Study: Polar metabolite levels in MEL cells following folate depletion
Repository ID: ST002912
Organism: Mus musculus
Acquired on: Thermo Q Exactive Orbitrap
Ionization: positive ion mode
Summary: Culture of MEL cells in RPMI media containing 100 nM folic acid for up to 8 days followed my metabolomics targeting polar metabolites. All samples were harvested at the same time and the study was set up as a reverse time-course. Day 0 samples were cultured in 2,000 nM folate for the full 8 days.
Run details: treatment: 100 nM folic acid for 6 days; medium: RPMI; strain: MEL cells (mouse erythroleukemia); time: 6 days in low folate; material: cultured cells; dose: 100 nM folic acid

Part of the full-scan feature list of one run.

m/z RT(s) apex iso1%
630.071 620 1.5e6 17
260.053 624 3.0e6 7
262.103 626 9.1e5 9
231.097 631 5.7e6 9
349.054 633 1.5e6 11
146.165 633 1.1e6 7
241.031 633 1.0e6 -
335.073 650 2.4e6 10
223.075 652 8.9e5 -
243.026 656 1.5e6 7
261.037 659 1.3e6 7
273.037 659 8.7e5 9
627.948 663 1.1e6 25
529.971 666 1.6e7 23
212.095 666 1.2e7 7
287.063 666 8.5e6 8
570.998 666 8.3e6 25
348.070 666 2.0e6 13
545.949 666 1.8e6 13
508.003 667 6.4e7 12
428.036 667 3.5e6 11
546.999 667 1.6e6 23
136.062 668 1.5e6 10
186.016 668 1.0e6 -
586.976 668 9.8e5 12
584.088 672 3.6e6 18
405.009 675 4.9e6 9
422.035 675 2.7e6 -
291.129 677 2.1e6 11
744.082 677 1.8e6 26
191.066 677 1.2e6 6
123.055 682 2.2e6 6
261.037 684 1.8e6 7
278.063 684 1.6e6 7
225.016 686 1.7e6 7
243.026 686 1.2e6 7
127.039 686 9.6e5 -
283.019 686 8.9e5 8
427.095 688 2.1e6 13
375.114 689 5.5e6 12
118.086 689 4.0e6 -
187.000 689 1.1e6 -
242.642 691 5.3e6 24
203.150 698 3.6e6 9
467.997 709 2.9e6 10
489.966 709 1.5e6 23
407.086 712 9.9e5 12
258.110 712 7.9e5 10
613.158 714 1.8e7 24
616.162 714 1.5e6 22
307.083 717 3.3e6 21
635.141 717 1.4e6 21
277.103 717 1.0e6 9
444.031 728 9.2e5 12
383.399 728 8.7e5 22
547.971 730 1.9e6 23
502.002 731 1.1e7 10
484.975 731 9.7e6 10
506.944 731 4.4e6 23
523.971 731 1.4e6 21
341.003 733 2.6e6 6
322.992 733 2.2e6 7
238.092 738 1.2e6 9
256.030 739 1.0e6 13
215.016 740 1.0e6 8
189.160 745 3.2e6 10
483.991 747 6.2e6 9
505.960 748 1.8e6 23
116.071 759 9.0e5 7
161.128 763 3.0e6 -
357.249 766 1.2e6 18
161.128 775 7.0e6 7
144.102 775 1.3e6 9
146.165 775 9.5e5 8
306.075 780 2.3e6 11
523.998 790 4.9e6 12
545.965 790 1.1e6 24
455.081 796 1.1e6 14
714.726 806 1.1e6 -
714.642 808 1.1e6 -
714.559 808 9.3e5 71
144.982 818 1.2e6 -
147.113 824 4.9e6 6
246.181 824 4.7e6 11
130.086 824 1.1e6 5
155.127 826 3.8e6 -
137.103 826 8.8e5 -
175.119 842 2.0e7 -
74.096 857 4.2e6 -
175.111 857 8.8e5 -
349.230 860 1.2e6 -
197.101 860 1.2e6 7
130.097 861 2.8e6 -
127.098 861 1.8e6 6
175.119 863 1.2e8 6
176.116 863 1.6e6 -
185.127 867 9.5e6 -
175.113 867 8.2e5 -
74.096 869 4.6e6 -
118.086 879 3.9e6 -
152.047 888 8.9e5 -
74.096 906 4.1e6 -
74.096 918 3.8e6 -
74.096 930 4.0e6 -
74.096 938 4.2e6 -
175.119 947 1.0e6 -
74.096 972 4.1e6 -
152.047 972 8.5e5 -
118.086 974 3.9e6 -
74.096 975 4.2e6 -
74.096 987 4.3e6 -
74.096 999 3.8e6 -
74.096 1010 3.8e6 -
74.096 1013 3.2e6 -
74.096 1021 3.7e6 -
74.097 1025 3.6e6 -
158.165 1031 8.2e5 -
74.096 1034 3.9e6 -
74.096 1042 3.6e6 -
74.096 1048 4.1e6 -
74.096 1060 3.7e6 -
74.096 1067 4.0e6 -
118.086 1069 3.6e6 -
74.096 1084 3.8e6 -
74.096 1092 3.5e6 -
146.165 1111 3.5e6 -
152.047 1111 8.1e5 -
74.096 1116 3.5e6 -
168.946 1122 1.0e6 -
168.946 1129 9.6e6 -
74.096 1133 3.2e6 -
118.086 1133 2.5e6 -
128.948 1141 1.4e6 -
168.946 1142 4.3e7 -
592.828 1143 4.9e6 -
208.938 1145 5.0e6 -
539.847 1145 1.3e6 -
420.866 1145 8.2e5 -
665.820 1146 1.5e6 -
341.885 1146 1.3e6 -
623.828 1146 1.3e6 -
561.828 1146 9.8e5 -
749.801 1146 9.3e5 -
497.855 1146 9.1e5 -
342.886 1146 8.4e5 -
128.953 1148 2.3e8 1
274.910 1148 6.4e7 3
168.946 1148 4.4e7 -
402.882 1148 1.2e7 -
296.918 1148 1.2e7 -
424.864 1148 1.2e7 5
552.810 1148 1.0e7 -
380.899 1148 5.5e6 6
654.829 1148 5.1e6 9
614.810 1148 4.6e6 -
676.810 1148 4.0e6 -
822.793 1148 2.3e6 -
212.936 1148 1.8e6 -
804.758 1148 1.8e6 11
780.802 1148 1.4e6 -
764.737 1148 1.4e6 -
541.819 1148 1.2e6 10
791.793 1148 1.2e6 -
559.855 1148 1.1e6 -
928.758 1148 1.1e6 -
833.784 1148 9.7e5 -
435.855 1148 9.6e5 8
968.775 1148 7.9e5 -
519.838 1148 7.8e5 -
318.899 1148 2.1e7 4
234.917 1149 8.8e7 -
340.881 1149 3.7e7 -
380.874 1149 2.4e7 4
446.846 1149 2.0e7 5
486.838 1149 9.4e6 5
486.864 1149 7.1e6 -
526.883 1149 6.2e6 9
570.846 1149 6.2e6 -
464.882 1149 5.7e6 6
252.928 1149 5.4e6 -
548.865 1149 4.6e6 10
636.792 1149 4.5e6 -
716.829 1149 3.6e6 -
658.774 1149 3.5e6 9
738.811 1149 2.7e6 -
782.774 1149 2.1e6 14
906.775 1149 1.9e6 -
696.819 1149 1.8e6 -
685.828 1149 1.7e6 15
800.811 1149 1.7e6 17
760.792 1149 1.7e6 10
612.837 1149 1.5e6 -
643.837 1149 1.5e6 14
769.810 1149 1.5e6 -
610.864 1149 1.3e6 -
236.921 1149 1.2e6 -
694.846 1149 1.1e6 -
698.765 1149 1.1e6 -
707.810 1149 1.1e6 -
853.793 1149 1.1e6 -
